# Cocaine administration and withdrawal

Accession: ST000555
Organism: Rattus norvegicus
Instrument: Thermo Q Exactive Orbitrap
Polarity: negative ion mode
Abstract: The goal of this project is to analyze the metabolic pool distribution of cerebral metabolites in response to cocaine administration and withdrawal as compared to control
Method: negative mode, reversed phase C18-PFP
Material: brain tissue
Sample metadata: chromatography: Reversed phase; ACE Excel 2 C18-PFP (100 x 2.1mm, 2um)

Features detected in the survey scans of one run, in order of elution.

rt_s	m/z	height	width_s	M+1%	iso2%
314	237.2	7.7e4	3	-	-
315	213.2	1.3e7	2	15	1
315	426.7	2.3e5	2	-	-
315	591.3	1.2e5	2	37	-
315	299.2	2.0e6	2	22	3
315	951.1	7.5e4	8	-	-
315	821.5	4.1e4	10	83	-
316	385.0	4.9e4	2	-	-
316	843.7	6.3e4	2	-	-
316	233.2	5.4e4	2	-	-
316	275.2	3.4e6	2	18	3
316	939.3	5.6e4	5	47	-
316	832.1	4.5e4	5	-	-
316	383.1	4.2e4	2	-	-
316	810.1	4.0e4	4	-	-
317	311.2	5.4e5	2	19	8
317	868.2	2.7e5	8	45	18
317	818.2	9.4e4	8	56	-
317	287.3	6.5e4	2	-	-
317	263.2	5.7e4	3	21	-
317	354.2	4.9e4	3	-	-
317	394.9	4.3e4	2	-	-
317	397.3	4.2e4	3	-	-
317	251.2	3.0e6	2	17	-
317	239.2	1.2e6	2	16	-
317	882.0	1.4e5	6	57	-
317	542.2	4.1e4	1	41	-
317	617.3	7.9e5	1	29	-
317	398.8	3.6e5	4	19	-
317	354.8	3.3e5	3	21	-
317	518.3	7.0e4	2	-	-
317	291.3	6.2e4	2	20	-
318	281.3	1.2e6	3	21	6
318	593.3	1.2e6	2	28	-
318	421.3	4.8e4	2	23	-
318	254.4	2.0e6	1	-	-
318	353.2	5.8e4	1	-	-
318	227.2	1.0e7	1	16	2
318	494.2	2.1e5	2	-	-
318	528.6	9.5e4	1	-	-
318	583.0	6.5e4	1	-	-
318	398.0	6.3e4	3	-	-
318	846.0	5.3e4	4	-	-
319	569.3	1.1e6	2	24	-
319	602.0	2.5e5	2	-	-
319	505.1	1.6e5	2	-	-
319	939.9	5.5e4	6	-	-
319	301.2	2.9e7	2	22	3
319	277.3	1.7e7	2	18	2
319	578.5	9.7e5	2	-	-
319	603.8	5.6e5	1	21	-
319	633.1	1.4e5	2	56	17
319	656.6	9.1e4	3	43	-
319	553.5	5.4e4	2	-	-
319	625.5	5.2e4	2	35	-
319	661.3	4.6e4	4	-	-
320	554.9	4.4e5	2	39	-
320	554.2	3.9e5	2	-	-
320	265.3	2.1e5	3	17	-
320	322.9	5.5e4	3	-	-
320	295.3	4.1e4	2	-	-
320	325.2	6.8e5	2	20	-
320	530.5	5.8e5	3	-	-
320	529.5	9.8e4	3	-	-
320	585.2	8.6e4	2	51	-
320	884.3	6.1e4	2	-	-
320	610.2	5.6e4	3	-	-
320	894.6	5.1e4	2	-	-
320	293.3	4.7e4	3	-	-
320	645.6	4.2e4	3	-	-
320	253.2	8.4e7	2	16	2
320	506.9	1.3e7	2	21	4
320	298.9	1.7e5	2	17	-
320	324.2	1.6e5	2	-	-
320	684.3	5.7e4	2	41	-
320	819.2	5.1e4	3	-	-
320	871.4	4.6e4	2	87	-
321	506.3	2.4e6	2	-	-
321	619.3	1.5e6	2	33	10
321	496.1	1.4e5	2	21	-
321	520.3	1.2e5	2	55	-
321	612.3	5.1e4	2	-	-
321	241.3	4.0e6	2	15	2
321	595.3	2.3e6	2	32	7
321	698.6	5.0e4	2	62	-
321	366.4	4.0e4	3	-	-
322	235.2	4.9e4	1	-	-
322	327.2	4.8e6	2	27	-
322	606.4	7.0e5	2	-	-
322	607.1	6.2e5	2	-	-
322	631.2	2.8e5	3	-	-
322	483.3	1.1e5	2	-	-
322	348.8	1.0e5	1	-	-
322	521.9	9.0e4	2	-	-
322	832.2	8.6e4	5	-	-
322	658.7	6.7e4	1	-	-
322	532.6	6.2e4	2	-	-
322	808.9	5.7e4	1	-	-
322	655.4	5.4e4	3	-	-
322	663.2	5.2e4	2	-	-
322	545.3	4.5e4	1	-	-
322	654.6	4.4e4	1	-	-
323	303.3	3.3e7	2	22	3
323	606.7	1.7e6	2	53	-
323	481.3	8.0e5	2	-	-
323	557.2	1.3e5	2	-	-
323	760.7	8.6e4	2	35	-
323	605.1	7.3e4	2	-	-
323	580.3	7.0e4	2	-	-
323	648.7	6.6e4	3	-	-
323	860.4	6.5e4	3	-	-
323	687.6	6.1e4	4	-	-
323	707.0	4.5e4	2	-	-
323	279.2	5.0e7	2	20	2
323	582.8	3.0e6	1	42	6
323	559.9	1.3e6	2	17	-
323	339.3	4.5e5	2	19	8
323	558.1	4.0e5	2	-	-
323	638.4	1.1e5	2	37	-
323	634.8	1.1e5	2	61	-
323	831.8	1.0e5	4	-	-
323	297.3	7.0e4	3	-	-
323	387.1	4.8e4	2	-	-
324	857.6	3.5e5	4	64	-
324	496.3	6.5e4	1	-	-
324	714.5	4.9e4	3	-	-
324	621.4	1.6e5	2	20	-
324	291.3	1.5e5	2	19	-
324	547.8	1.2e5	1	-	-
324	534.9	8.0e4	4	-	-
324	638.2	7.7e4	3	54	-
324	571.3	7.1e4	3	-	-
324	632.6	5.1e4	2	-	-
324	717.6	4.2e4	2	-	-
324	267.3	6.2e6	2	16	2
324	608.8	2.2e5	2	55	-
324	882.0	1.3e5	2	-	-
324	818.2	9.0e4	4	-	-
324	877.6	8.0e4	4	-	-
325	329.3	1.7e7	1	21	-
325	660.0	1.8e5	2	-	-
325	660.9	1.5e5	1	31	-
325	658.3	1.3e5	2	62	-
325	843.6	9.0e4	5	-	-
325	657.6	7.7e4	2	-	-
325	774.8	5.6e4	1	-	-
325	846.3	4.9e4	3	-	-
325	412.9	4.5e4	1	-	-
325	221.2	1.3e5	2	20	-
325	584.3	7.2e4	2	-	-
325	878.1	5.7e4	2	-	-
325	285.3	4.0e4	2	-	-
325	522.2	1.0e6	2	33	7
325	859.7	7.2e4	4	-	-
325	317.3	7.1e4	3	-	-
325	819.3	6.2e4	12	-	-
325	544.4	5.9e4	2	-	-
325	927.3	5.0e4	3	-	-
326	305.3	1.1e7	2	25	2
326	597.3	4.1e5	2	36	9
326	562.0	4.0e5	2	-	-
326	610.7	2.2e5	2	-	-
326	288.2	1.1e5	3	-	-
326	287.6	1.1e5	2	-	-
326	353.2	8.4e4	2	29	-
326	700.9	5.4e4	2	-	-
326	637.1	4.5e4	2	-	-
326	255.3	7.7e7	2	17	1
326	510.9	1.1e7	2	29	5
326	509.8	7.7e5	2	-	-
326	559.8	3.7e5	2	-	-
326	583.3	4.9e4	2	-	-
326	953.2	4.4e4	2	-	-
326	641.6	4.2e4	1	-	-
327	301.1	1.9e5	4	27	-
327	587.1	1.1e5	2	-	-
327	951.7	6.4e4	3	-	-
327	367.9	5.3e4	2	40	-
327	930.5	4.5e4	4	-	-
327	601.2	4.4e4	3	-	-
327	473.3	1.9e6	2	34	6
327	536.9	1.1e6	2	33	-
327	844.2	3.2e5	5	-	-
327	293.3	2.0e5	2	-	-
327	351.3	2.0e5	2	35	-
327	820.3	6.0e4	4	-	-
327	874.1	5.9e4	4	-	-
327	267.3	2.5e5	2	-	-
327	632.7	1.4e5	3	-	-
327	536.5	1.3e5	3	-	-
327	717.6	6.5e4	4	-	-
327	549.1	6.0e4	2	-	-
327	870.3	4.7e4	5	-	-
327	939.1	4.4e4	4	-	-
327	459.3	4.3e4	4	-	-
328	562.8	2.2e7	2	31	5
328	561.6	1.4e6	2	-	-
328	613.3	2.6e5	2	-	-
328	586.6	1.7e5	3	-	-
328	498.3	1.6e5	2	-	-
328	365.1	1.2e5	1	-	-
328	588.0	1.1e5	2	-	-
328	899.0	1.0e5	3	-	-
328	956.1	9.5e4	3	-	-
328	500.1	8.7e4	2	-	-
328	883.1	8.0e4	2	-	-
328	566.6	7.9e4	3	-	-
328	615.0	7.9e4	2	-	-
328	687.6	7.2e4	2	-	-
328	311.3	6.1e4	3	-	-
328	588.7	5.6e4	4	-	-
328	923.1	4.8e4	2	-	-
328	872.3	4.4e4	4	-	-
328	355.3	4.1e4	2	-	-
328	629.3	4.1e4	3	-	-
328	281.2	1.1e8	2	19	2
328	562.1	3.2e6	3	-	-
328	326.9	3.0e5	2	32	-
328	878.1	1.1e5	3	32	-
328	379.0	1.1e5	2	-	-
328	727.1	7.7e4	2	-	-
328	685.2	6.4e4	3	51	-
328	867.6	5.6e4	5	-	-
328	670.7	4.7e4	1	-	-
329	858.5	1.3e5	2	-	-
329	645.7	9.8e4	2	48	-
329	715.5	8.7e4	3	58	-
329	877.1	7.8e4	3	-	-
329	698.9	4.5e4	3	-	-
329	551.0	3.2e5	2	32	-
329	640.4	2.8e5	2	62	-
329	613.8	9.0e4	1	-	-
329	331.3	3.9e6	2	21	4
329	662.0	6.0e4	3	-	-
330	302.5	7.7e4	1	-	-
330	248.2	2.0e5	2	21	-
331	319.3	1.1e5	2	33	-
331	882.2	5.6e4	3	-	-
331	269.3	4.6e6	3	19	2
331	205.1	1.1e6	2	13	-
331	833.5	4.9e5	5	41	14
331	450.3	2.7e5	2	17	4
331	868.2	1.5e5	8	60	-
331	307.3	1.1e6	2	21	4
332	476.3	6.9e4	2	-	-
332	661.0	9.0e4	4	-	-
332	832.8	8.4e4	2	-	-
332	357.3	8.3e4	2	29	-
333	882.0	9.1e4	10	-	-
333	295.3	9.0e5	3	23	4
334	500.3	1.7e5	2	31	-
334	860.1	8.5e4	5	-	-
334	659.8	4.1e4	3	-	-
335	476.3	5.3e5	2	25	-
335	637.0	4.2e5	2	-	-
335	781.0	4.9e4	3	-	-
335	318.5	2.6e7	2	18	2
335	317.7	7.1e6	2	-	-
335	636.0	2.7e5	2	-	-
335	364.3	6.8e4	2	30	12
335	363.3	5.0e4	2	-	-
335	416.3	4.8e4	2	19	-
335	634.7	8.0e4	3	-	-
336	602.1	3.2e5	2	42	8
336	648.6	4.7e4	8	67	-
336	616.0	2.2e5	2	26	-
337	283.3	3.6e7	2	19	2
337	328.9	1.5e5	2	-	-
337	568.9	1.3e5	2	37	20
337	353.4	9.8e4	3	-	-
337	927.8	9.5e4	8	-	-
337	635.2	7.1e4	2	-	-
337	354.4	5.6e4	3	-	-
337	367.1	5.3e4	2	-	-
337	381.1	4.5e4	2	35	-
337	629.2	4.2e4	3	-	-
337	635.6	7.9e4	3	-	-
337	328.4	4.0e4	3	-	-
337	927.3	6.7e4	9	-	-
337	900.8	4.9e4	2	-	-
337	902.1	4.2e4	4	66	-
338	715.5	5.2e4	11	-	-
338	843.6	1.8e5	7	-	-
339	282.5	8.4e4	2	-	-
339	882.3	6.4e4	7	-	-
339	309.3	8.1e5	2	20	5
339	844.2	7.6e5	19	51	17
339	927.8	1.2e5	6	43	-
339	714.5	1.1e5	10	-	-
339	883.5	6.7e4	8	56	18
339	858.1	5.2e5	12	-	-
339	857.4	1.5e5	7	-	-
340	478.3	2.6e5	2	24	-
340	363.2	9.5e4	2	29	6
340	275.3	5.9e4	2	20	-
341	510.5	7.7e4	9	36	-
341	859.1	2.8e5	16	-	-
341	297.4	1.7e5	3	-	-
341	660.9	1.2e5	17	-	-
341	568.0	8.5e4	2	34	-
341	452.3	7.4e4	2	22	9
341	554.1	6.9e4	2	36	12
342	860.1	1.0e5	7	-	-
344	820.3	4.2e4	17	-	-
344	297.3	2.2e5	2	23	19
344	478.3	1.4e6	2	26	5
344	561.8	8.5e4	2	-	-
344	957.0	7.8e4	2	40	-
345	603.9	6.4e4	3	26	-
345	618.0	9.7e4	2	28	13
345	604.1	8.4e4	2	20	-
345	695.5	6.9e4	2	44	-
346	796.2	5.2e4	7	43	-
347	860.5	1.1e5	7	29	-
347	594.0	1.0e5	2	42	7
347	580.1	9.7e4	2	37	8
347	283.3	2.9e5	2	24	-
347	301.3	2.0e5	2	24	-
347	407.0	5.8e4	2	23	-
348	389.2	5.1e5	2	24	5
348	315.2	7.9e4	2	23	-
348	774.6	6.6e4	15	-	-
348	375.0	5.6e4	2	38	11
348	806.2	5.2e4	12	-	-
348	418.4	5.2e4	2	32	-
349	928.0	7.0e4	7	-	-
350	775.6	4.1e4	9	39	-
350	277.3	5.4e5	2	22	-
350	365.1	1.9e5	2	25	-
350	350.9	1.4e5	3	26	16
350	259.3	1.3e5	2	-	-
350	394.8	1.1e5	2	-	-
350	393.9	5.4e4	2	-	-
350	260.3	4.6e4	2	13	-
350	291.3	4.4e4	2	18	-
352	717.6	4.6e4	26	-	-
353	311.4	1.2e6	2	18	3
354	326.6	5.7e4	2	-	-
354	873.6	5.4e4	23	-	-
355	253.3	4.0e5	2	22	-
355	345.3	3.6e5	40	24	-
355	283.3	2.4e5	4	24	-
355	445.4	2.2e5	14	-	-
355	559.5	9.6e4	12	38	-
355	327.1	9.6e4	3	-	-
355	674.7	8.2e4	14	-	-
355	371.0	7.2e4	2	-	-
355	831.6	7.2e4	20	-	-
355	356.9	5.9e4	3	34	-
355	634.9	5.4e4	6	-	-
355	662.9	5.2e4	9	-	-
355	685.6	4.8e4	10	-	-
355	631.5	1.4e5	5	38	21
355	759.6	8.5e4	10	-	-
355	370.8	8.3e4	3	-	-
356	403.3	4.8e4	16	-	-
357	415.2	1.3e5	2	25	-
357	367.4	2.0e5	3	27	-
357	645.6	5.6e4	14	-	-
358	480.4	7.0e5	2	37	5
358	874.6	5.0e4	14	73	-
358	965.2	1.8e5	4	48	13
358	675.7	4.6e4	17	-	-
359	408.9	8.1e4	3	38	12
359	446.5	7.3e4	20	-	-
359	976.2	5.8e4	2	34	23
359	303.3	7.6e5	2	19	4
359	391.2	7.2e5	2	27	5
359	285.3	5.9e5	2	24	2
359	377.0	2.6e5	2	21	-
359	420.7	1.9e5	2	20	-
359	317.2	1.2e5	2	22	-
359	409.2	9.6e4	2	32	10
359	299.3	5.9e4	2	21	-
359	284.5	5.6e4	3	-	-
359	760.6	5.3e4	13	-	-
360	843.6	5.3e4	3	-	-
361	596.0	1.6e5	3	30	7
362	582.1	1.7e5	2	27	7
362	279.2	6.8e5	2	19	-
362	352.8	1.7e5	3	29	-
362	353.0	1.7e5	3	29	-
362	396.8	1.7e5	2	17	-
363	876.6	5.7e4	6	-	-
363	659.6	8.5e4	12	-	-
363	857.3	4.9e4	10	-	-
364	856.2	4.6e4	13	-	-
365	417.3	1.1e5	2	33	-
365	329.3	5.0e4	2	-	-
366	927.9	5.8e4	13	-	-
366	858.1	1.5e5	13	-	-
367	741.5	4.6e4	9	-	-
368	936.2	6.7e4	4	39	-
369	740.5	9.2e4	9	-	-
369	925.2	1.9e5	5	39	-
370	824.1	4.0e4	10	-	-
371	409.4	1.4e5	4	35	8
371	305.4	4.4e4	3	17	-
372	863.7	9.4e4	5	34	-
376	400.9	5.5e4	5	6	-
